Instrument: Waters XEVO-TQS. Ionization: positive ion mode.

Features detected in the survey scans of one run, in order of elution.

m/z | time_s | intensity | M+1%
402.548 | 414 | 7.7e6 | -
239.754 | 414 | 6.5e6 | -
757.803 | 418 | 1.7e7 | -
757.931 | 418 | 1.7e7 | -
757.675 | 418 | 1.6e7 | -
684.002 | 418 | 1.5e7 | -
757.995 | 418 | 1.4e7 | -
758.059 | 418 | 1.4e7 | -
758.251 | 418 | 1.4e7 | -
684.387 | 418 | 1.4e7 | -
709.925 | 418 | 1.4e7 | -
758.187 | 418 | 1.4e7 | -
684.195 | 418 | 1.3e7 | -
683.682 | 418 | 1.3e7 | -
683.810 | 418 | 1.3e7 | -
684.450 | 418 | 1.3e7 | -
684.835 | 418 | 1.3e7 | -
759.019 | 418 | 1.3e7 | -
683.618 | 418 | 1.2e7 | -
758.635 | 418 | 1.2e7 | -
758.891 | 418 | 1.2e7 | -
759.083 | 418 | 1.2e7 | -
759.851 | 418 | 1.2e7 | -
758.443 | 418 | 1.2e7 | -
758.315 | 418 | 1.2e7 | -
758.571 | 418 | 1.2e7 | -
758.827 | 418 | 1.2e7 | -
758.955 | 418 | 1.2e7 | -
684.322 | 418 | 1.1e7 | -
710.566 | 418 | 1.1e7 | -
759.659 | 418 | 1.1e7 | -
759.915 | 418 | 1.1e7 | -
759.147 | 418 | 1.1e7 | -
709.733 | 418 | 1.0e7 | -
685.155 | 418 | 1.0e7 | -
759.275 | 418 | 1.0e7 | -
684.899 | 418 | 1.0e7 | -
759.467 | 418 | 1.0e7 | -
684.963 | 418 | 9.6e6 | -
759.211 | 418 | 9.6e6 | -
760.171 | 418 | 9.4e6 | -
684.643 | 418 | 9.4e6 | -
760.043 | 418 | 9.3e6 | -
684.514 | 418 | 9.1e6 | -
685.731 | 418 | 8.9e6 | -
757.419 | 418 | 8.7e6 | -
750.954 | 418 | 8.6e6 | -
685.283 | 418 | 8.5e6 | -
326.369 | 418 | 7.5e6 | -
326.113 | 418 | 7.3e6 | -
751.018 | 418 | 7.3e6 | -
685.539 | 418 | 7.1e6 | -
326.177 | 418 | 6.5e6 | -
758.123 | 421 | 1.7e7 | -
684.130 | 421 | 1.6e7 | -
684.066 | 421 | 1.6e7 | -
683.874 | 421 | 1.5e7 | -
683.746 | 421 | 1.5e7 | -
757.867 | 421 | 1.4e7 | -
757.611 | 421 | 1.3e7 | -
758.507 | 421 | 1.2e7 | -
758.699 | 421 | 1.2e7 | -
757.547 | 421 | 1.2e7 | -
684.258 | 421 | 1.2e7 | -
759.339 | 421 | 1.2e7 | -
758.379 | 421 | 1.1e7 | -
759.787 | 421 | 1.1e7 | -
683.554 | 421 | 1.1e7 | -
759.403 | 421 | 1.1e7 | -
684.771 | 421 | 1.1e7 | -
759.595 | 421 | 1.0e7 | -
797.807 | 421 | 1.0e7 | -
759.979 | 421 | 1.0e7 | -
759.531 | 421 | 1.0e7 | -
685.027 | 421 | 9.6e6 | -
683.490 | 421 | 9.4e6 | -
760.107 | 421 | 9.4e6 | -
759.723 | 421 | 9.2e6 | -
268.306 | 421 | 9.0e6 | -
760.491 | 421 | 8.8e6 | -
760.299 | 421 | 8.6e6 | -
401.779 | 421 | 8.6e6 | -
460.095 | 421 | 8.0e6 | -
358.121 | 421 | 7.6e6 | -
750.762 | 421 | 7.2e6 | -
460.031 | 421 | 6.3e6 | -
267.858 | 433 | 5.2e6 | -
275.028 | 437 | 9.3e6 | -
197.756 | 437 | 8.6e6 | -
623.002 | 446 | 6.8e6 | -
535.117 | 449 | 7.3e6 | -
534.861 | 449 | 6.6e6 | -
334.756 | 449 | 6.4e6 | -
759.723 | 449 | 6.0e6 | -
490.693 | 449 | 5.9e6 | -
758.699 | 449 | 5.2e6 | -
149.612 | 452 | 1.3e7 | -
139.049 | 452 | 9.4e6 | -
758.763 | 452 | 8.1e6 | -
120.930 | 452 | 7.3e6 | -
757.547 | 452 | 7.2e6 | -
799.087 | 452 | 6.6e6 | -
759.979 | 452 | 6.3e6 | -
754.730 | 452 | 6.1e6 | -
446.589 | 452 | 6.0e6 | -
754.026 | 456 | 1.2e7 | -
758.443 | 456 | 7.1e6 | -
710.950 | 456 | 6.6e6 | -
623.067 | 456 | 5.9e6 | -
798.703 | 459 | 7.6e6 | -
760.043 | 459 | 7.4e6 | -
709.798 | 462 | 1.2e7 | -
622.810 | 462 | 6.9e6 | -
798.767 | 462 | 6.5e6 | -
540.430 | 462 | 6.4e6 | -
489.605 | 462 | 6.3e6 | -
117.729 | 465 | 1.6e7 | -
118.369 | 465 | 1.4e7 | -
445.757 | 465 | 1.0e7 | -
401.843 | 465 | 1.0e7 | -
751.082 | 465 | 6.8e6 | -
751.210 | 465 | 6.6e6 | -
564.370 | 465 | 6.5e6 | -
651.934 | 465 | 6.2e6 | -
584.277 | 465 | 6.1e6 | -
608.280 | 465 | 5.9e6 | -
459.903 | 465 | 5.8e6 | -
118.433 | 468 | 9.9e6 | -
489.669 | 468 | 9.7e6 | -
540.302 | 468 | 7.5e6 | -
540.366 | 468 | 7.3e6 | -
608.216 | 468 | 6.5e6 | -
540.238 | 468 | 6.4e6 | -
579.092 | 468 | 6.2e6 | -
608.088 | 468 | 6.0e6 | -
358.121 | 468 | 5.7e6 | -
754.987 | 468 | 5.5e6 | -
117.665 | 471 | 1.2e7 | -
666.016 | 475 | 1.6e7 | -
518.474 | 475 | 6.3e6 | -
755.114 | 475 | 6.1e6 | -
358.057 | 475 | 5.5e6 | -
666.080 | 478 | 1.5e7 | -
140.009 | 478 | 6.5e6 | -
711.078 | 478 | 5.7e6 | -
446.141 | 481 | 1.4e7 | -
584.597 | 481 | 6.9e6 | -
534.797 | 481 | 6.8e6 | -
584.213 | 481 | 6.5e6 | -
562.065 | 481 | 5.5e6 | -
489.989 | 485 | 1.7e7 | -
446.205 | 485 | 1.4e7 | -
709.669 | 485 | 9.8e6 | -
623.259 | 485 | 7.4e6 | -
711.142 | 485 | 6.2e6 | -
652.190 | 485 | 6.2e6 | -
535.309 | 485 | 5.5e6 | -
120.994 | 488 | 1.1e7 | -
121.186 | 488 | 1.0e7 | -
120.866 | 488 | 9.6e6 | -
121.122 | 488 | 9.5e6 | -
120.802 | 488 | 8.6e6 | -
240.522 | 492 | 1.7e7 | -
121.058 | 492 | 1.1e7 | -
120.930 | 492 | 1.0e7 | -
120.738 | 492 | 8.5e6 | -
534.925 | 492 | 8.3e6 | -
535.117 | 492 | 7.9e6 | -
753.898 | 495 | 1.1e7 | -
446.525 | 495 | 1.0e7 | -
579.220 | 495 | 7.9e6 | -
578.836 | 495 | 7.8e6 | -
621.594 | 495 | 7.7e6 | -
579.028 | 495 | 6.7e6 | -
622.426 | 498 | 1.8e7 | -
490.373 | 498 | 1.7e7 | -
577.812 | 498 | 1.7e7 | -
621.786 | 498 | 1.5e7 | -
665.888 | 498 | 1.5e7 | -
445.949 | 498 | 1.3e7 | -
578.644 | 498 | 1.3e7 | -
666.592 | 498 | 1.2e7 | -
753.834 | 498 | 1.2e7 | -
446.333 | 498 | 1.2e7 | -
402.355 | 498 | 1.1e7 | -
754.602 | 498 | 1.1e7 | -
402.483 | 498 | 9.9e6 | -
534.733 | 498 | 9.1e6 | -
753.770 | 498 | 8.9e6 | -
578.772 | 498 | 8.2e6 | -
710.758 | 498 | 8.2e6 | -
622.938 | 498 | 7.9e6 | -
490.693 | 498 | 7.9e6 | -
754.858 | 498 | 7.3e6 | -
564.306 | 498 | 7.0e6 | -
579.284 | 498 | 6.7e6 | -
622.362 | 501 | 1.7e7 | -
710.310 | 501 | 1.5e7 | -
446.077 | 501 | 1.5e7 | -
490.501 | 501 | 1.4e7 | -
